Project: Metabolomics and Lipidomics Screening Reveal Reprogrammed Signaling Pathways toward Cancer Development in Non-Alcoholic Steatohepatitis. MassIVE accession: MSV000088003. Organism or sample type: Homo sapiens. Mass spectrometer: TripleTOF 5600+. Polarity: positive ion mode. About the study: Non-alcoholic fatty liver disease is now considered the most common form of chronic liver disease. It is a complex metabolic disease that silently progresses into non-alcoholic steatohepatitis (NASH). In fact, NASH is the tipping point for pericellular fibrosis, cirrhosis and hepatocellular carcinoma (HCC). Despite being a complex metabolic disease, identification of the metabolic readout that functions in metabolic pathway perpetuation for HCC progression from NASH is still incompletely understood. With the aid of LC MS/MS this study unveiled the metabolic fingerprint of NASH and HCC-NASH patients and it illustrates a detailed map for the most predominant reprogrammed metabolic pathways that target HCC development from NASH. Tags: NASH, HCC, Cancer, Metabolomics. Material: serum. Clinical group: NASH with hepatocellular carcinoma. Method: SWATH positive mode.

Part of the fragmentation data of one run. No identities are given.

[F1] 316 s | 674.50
#mz  I
112.894  24
207.030  28
221.083  25
281.055  65
295.112  36
307.042  27
341.021  77
342.019  29
355.069  66
356.078  27
429.093  100
430.071  38
430.097  38
431.084  79
651.163  26
653.130  93
653.804  26
655.144  46
656.199  40
659.319  27
663.183  27
663.794  27
666.132  47
666.343  33
667.308  37
668.308  54
671.157  34
671.788  40

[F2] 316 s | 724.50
#mz  I
204.092  17
307.046  33
316.109  12
640.272  14
691.352  15
693.303  12
698.738  15
702.327  17
705.328  12
708.337  20
711.835  15
713.316  15
716.091  64
716.351  70
716.600  100
716.842  23
717.131  30
718.329  45
719.884  30
720.402  21
721.658  15
721.834  35
722.107  30
722.338  30
722.602  14

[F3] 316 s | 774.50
#mz  I
204.090  27
281.049  44
307.046  58
309.054  35
341.032  34
429.094  52
503.111  30
689.953  23
702.252  35
750.695  27
751.688  24
758.235  100
758.370  24
758.895  30
759.121  30
759.230  88
759.614  36
760.239  94
761.237  46
763.895  24
764.723  24
765.334  70
765.673  58
765.719  48
766.018  49
770.780  24
771.878  24
772.288  27

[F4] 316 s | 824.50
#mz  I
281.055  38
307.041  100
356.071  65
429.107  31
503.116  34
642.235  38
669.789  39
694.192  30
764.196  31
786.155  42
802.585  81
803.414  32
805.341  97
805.962  86
810.583  43
812.019  32
812.365  54
814.278  54
816.230  43
816.354  33
816.452  65
819.275  43
820.358  54
820.387  32
821.366  87
821.722  32
822.057  49
822.394  32

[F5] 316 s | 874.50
#mz  I
112.899  22
114.892  7
197.067  16
204.089  10
307.044  100
308.038  9
309.043  24
322.054  26
324.062  12
361.023  13
618.249  17
716.870  14
722.352  9
725.647  14
821.977  10
839.013  20
842.822  10
851.504  35
853.662  23
854.685  30
855.334  23
858.473  10
858.920  20
860.378  10
862.326  38
863.251  15
864.529  15
870.390  20

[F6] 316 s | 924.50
#mz  I
307.040  100
308.043  21
322.052  41
881.659  36
885.601  24
889.636  20
900.784  51
901.106  57
901.291  20
901.432  29
901.778  57
901.944  24
906.270  29
907.262  32
908.070  37
908.251  55
909.286  37
910.702  20
913.935  41
914.089  41
914.781  29
915.131  41
918.337  25
919.344  33
920.231  20
920.319  16
921.773  16
922.009  88

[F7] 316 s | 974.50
#mz  I
307.046  25
778.342  8
804.803  8
922.914  9
954.463  70
954.789  80
954.864  17
955.125  100
955.446  30
955.792  24
956.123  16
959.117  7
960.425  9
961.792  20
962.105  40
962.453  27
962.772  13
965.710  9
967.108  7
967.442  36
967.784  13
968.120  65
968.469  63
968.815  45
969.138  35
969.458  22
969.816  20
970.456  11

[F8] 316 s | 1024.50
#mz  I
291.068  19
307.047  47
862.442  29
930.713  31
968.437  62
986.012  32
987.773  24
989.492  39
993.409  24
995.409  32
997.897  32
1002.135  24
1002.761  84
1007.354  24
1008.767  32
1010.373  16
1010.820  100
1011.166  80
1011.506  76
1011.577  40
1011.832  28
1014.950  28
1015.506  16
1016.307  72
1016.713  16
1018.805  28
1019.529  24
1022.449  40

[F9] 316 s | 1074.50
#mz  I
307.050  100
322.062  18
1015.880  13
1016.123  27
1023.361  18
1024.445  31
1045.910  32
1047.226  18
1051.498  41
1051.970  14
1052.694  14
1053.420  18
1054.722  21
1056.009  18
1056.367  32
1057.127  14
1057.341  18
1057.421  18
1060.038  23
1060.305  14
1061.533  18
1061.869  14
1062.840  18
1065.420  18
1068.880  18
1069.503  14
1071.361  37
1071.999  14

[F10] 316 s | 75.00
#mz  I
51.022  12
53.001  19
53.037  3
55.052  8
56.048  4
58.032  5
58.065  3
59.049  100
60.044  25
61.028  15
61.041  6
65.039  7
69.043  18
70.063  4
72.043  4

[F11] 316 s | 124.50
#mz  I
55.018  23
55.055  44
56.050  18
58.066  58
59.050  97
59.073  17
65.039  34
69.071  33
70.066  22
72.082  26
73.065  34
77.040  31
79.055  31
81.071  14
83.051  19
84.044  24
86.062  32
86.097  100
91.054  25
107.078  15
108.079  15
109.012  14
109.069  19
110.035  25
115.038  19
118.086  92
119.036  30
121.030  34

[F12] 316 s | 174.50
#mz  I
55.054  47
59.049  12
67.049  8
72.081  100
84.080  9
91.054  15
95.051  8
100.075  10
107.049  21
108.045  15
110.059  9
113.107  44
118.085  11
119.049  9
123.044  8
135.044  51
136.040  43
136.074  12
142.086  12
149.023  16
153.066  59
154.061  8
157.094  10
159.112  95
160.114  14
165.054  8
169.034  13
171.111  21

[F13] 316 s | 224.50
#mz  I
57.070  16
58.065  18
69.070  29
70.065  49
77.038  18
79.054  15
85.028  78
91.055  22
93.070  30
111.114  18
119.049  20
129.071  18
136.076  15
142.088  84
149.024  60
158.063  17
159.066  35
159.113  18
165.055  41
177.131  19
203.143  19
205.160  100
206.164  21
209.156  17
213.126  16
218.140  90
219.173  36
220.183  28

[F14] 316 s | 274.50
#mz  I
85.028  3
86.097  3
95.061  4
112.086  3
119.037  3
121.029  4
136.063  10
137.047  100
138.049  15
139.044  3
149.025  88
150.028  7
152.059  19
159.028  11
168.114  21
175.118  5
205.089  8
212.131  6
230.140  12
248.153  3
257.116  3
258.134  14
262.130  3
268.106  5
269.102  4

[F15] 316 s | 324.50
#mz  I
95.059  9
98.984  6
111.115  8
137.048  7
150.055  8
159.030  15
159.114  44
168.113  37
175.001  13
175.116  6
181.095  9
197.930  11
199.166  6
283.162  8
285.170  7
291.070  10
300.153  19
301.156  12
306.085  11
307.046  100
308.046  16
309.046  13
309.288  6
313.054  7
316.140  22
317.139  6
322.057  18
322.185  24

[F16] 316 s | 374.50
#mz  I
73.046  25
112.895  6
129.057  5
137.045  8
149.023  38
159.115  9
199.924  8
266.999  51
267.997  13
268.993  12
281.053  11
285.005  5
334.180  6
341.099  6
351.196  6
351.933  6
352.189  16
353.191  9
355.069  100
356.071  35
357.071  18
358.066  9
359.195  7
365.173  6
371.098  47
371.243  27
372.104  28
372.255  7

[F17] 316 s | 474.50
#mz  I
73.046  13
147.065  36
149.042  12
207.034  30
221.082  51
222.083  13
281.051  26
295.100  27
297.101  12
307.046  14
324.987  14
341.016  100
342.015  34
343.014  27
369.121  26
371.120  15
429.085  71
430.092  31
431.085  22
432.091  13
445.118  99
446.119  50
447.118  24
448.116  15
458.277  20
459.172  16
460.174  15
462.151  27

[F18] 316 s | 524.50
#mz  I
137.046  10
147.067  18
207.030  10
221.085  21
222.086  7
223.062  7
242.025  7
281.054  100
282.048  30
283.051  22
291.070  7
299.058  11
326.965  16
341.018  16
359.019  7
369.131  9
415.040  30
417.043  11
474.098  8
501.222  7
503.112  63
504.105  23
505.112  15
506.098  12
519.141  28
520.131  23
520.274  8
521.139  15

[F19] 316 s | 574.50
#mz  I
112.897  6
159.027  15
208.029  9
221.081  7
283.105  13
291.068  44
307.044  100
308.050  20
309.048  12
314.060  7
332.127  14
355.143  7
357.067  6
370.127  8
371.112  7
372.217  7
551.210  15
554.211  6
556.283  14
557.094  7
558.104  6
558.257  8
559.149  14
559.212  6
560.151  6
561.265  6
569.229  7
571.343  9

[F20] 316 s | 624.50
#mz  I
221.086  19
266.995  9
281.048  18
282.050  8
295.098  8
307.048  9
335.138  9
344.997  6
355.069  99
356.067  30
357.066  24
358.071  11
371.091  10
415.031  9
489.058  8
602.327  9
603.267  8
607.111  10
610.176  100
611.188  47
612.180  62
612.317  6
613.164  29
615.156  7
616.795  9
617.304  12
618.236  8
619.253  6

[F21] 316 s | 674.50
#mz  I
112.895  37
221.087  47
281.055  19
304.740  17
307.047  55
341.014  56
354.959  23
355.071  36
399.174  24
429.087  100
431.093  38
578.702  19
626.223  20
634.214  20
653.528  20
655.295  56
655.777  57
657.236  21
657.404  31
658.253  23
658.285  36
659.338  31
662.302  26
667.310  21
667.640  36
668.297  21

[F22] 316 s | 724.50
#mz  I
307.045  56
345.026  39
416.781  41
640.243  71
699.835  42
702.333  43
703.318  35
704.213  42
704.309  81
706.159  35
710.339  35
712.931  64
714.795  64
716.094  71
716.346  96
716.599  86
716.864  71
717.376  57
719.863  29
721.832  39
722.311  100
722.966  54

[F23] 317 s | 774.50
#mz  I
215.105  16
281.052  22
307.054  16
341.023  22
351.155  15
366.147  15
372.740  21
431.089  33
493.404  45
494.399  18
504.113  36
505.098  24
529.966  18
709.312  21
754.116  22
758.204  100
758.632  33
759.192  26
759.234  18
760.227  70
761.277  22
763.687  22
765.319  22
765.681  96
766.667  15
769.846  15
772.269  37
772.336  22

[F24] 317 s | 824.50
#mz  I
307.049  70
355.070  33
356.081  26
551.514  36
803.368  27
804.025  38
806.325  42
806.405  22
807.847  28
808.319  44
808.384  31
808.704  22
810.412  28
811.303  22
811.679  44
814.272  45
815.074  28
815.263  100
816.015  25
817.439  28
818.329  67
818.966  50
820.308  28
821.732  22
821.838  22
822.033  44
822.526  22
822.939  22

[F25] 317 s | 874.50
#mz  I
112.893  28
114.892  12
204.075  35
257.993  12
307.042  94
308.040  50
322.067  27
609.151  19
621.648  28
642.445  10
681.800  40
744.621  31
758.369  21
760.564  21
772.285  42
797.339  32
851.475  50
853.216  100
854.069  17
854.751  44
857.450  11
859.362  67
860.285  45
865.267  34
866.305  11
867.349  56
870.625  11
871.880  22

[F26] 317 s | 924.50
#mz  I
307.044  100
355.085  36
798.556  24
804.321  54
867.794  19
874.643  25
900.734  51
901.106  39
901.426  29
903.365  29
906.256  49
907.237  71
907.387  64
908.073  77
908.238  49
908.436  29
909.252  32
909.836  39
910.870  32
911.642  19
912.303  26
913.092  19
913.908  32
915.103  49
915.779  26
919.340  26
921.754  32
921.994  85

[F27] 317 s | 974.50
#mz  I
223.099  16
307.043  40
308.044  11
817.653  12
928.257  17
940.339  13
954.436  31
954.788  100
955.131  69
955.435  20
955.469  60
955.799  31
956.068  18
961.005  13
961.774  38
961.955  18
962.106  53
962.439  26
963.773  13
964.054  13
964.887  13
967.447  9
967.851  18
968.120  47
968.458  76
968.783  83
969.132  31
969.447  18

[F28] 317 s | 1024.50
#mz  I
112.896  20
307.047  69
877.322  34
975.696  24
983.014  24
992.657  63
997.573  24
1001.444  48
1001.516  18
1002.108  24
1003.005  24
1006.380  30
1007.433  18
1008.720  24
1009.093  27
1010.146  46
1010.513  100
1010.806  48
1011.142  55
1011.511  30
1011.853  30
1012.473  54
1013.313  18
1013.440  18
1014.352  24
1014.946  48
1015.428  49
1021.904  36

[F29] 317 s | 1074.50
#mz  I
112.902  10
114.897  13
307.047  100
308.046  13
322.049  13
802.440  14
824.743  21
929.871  22
941.955  30
976.402  53
991.921  23
998.475  15
1012.738  23
1016.305  15
1035.743  23
1036.347  15
1047.753  16
1051.533  16
1052.467  31
1053.422  23
1054.383  31
1055.298  31
1056.145  31
1060.376  23
1063.837  8
1067.903  24
1068.457  24
1070.429  31

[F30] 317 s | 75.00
#mz  I
53.003  9
53.039  6
54.008  4
55.055  5
56.049  4
57.058  4
59.050  100
60.045  20
61.035  17
65.036  3
69.045  16
70.066  8
73.066  4
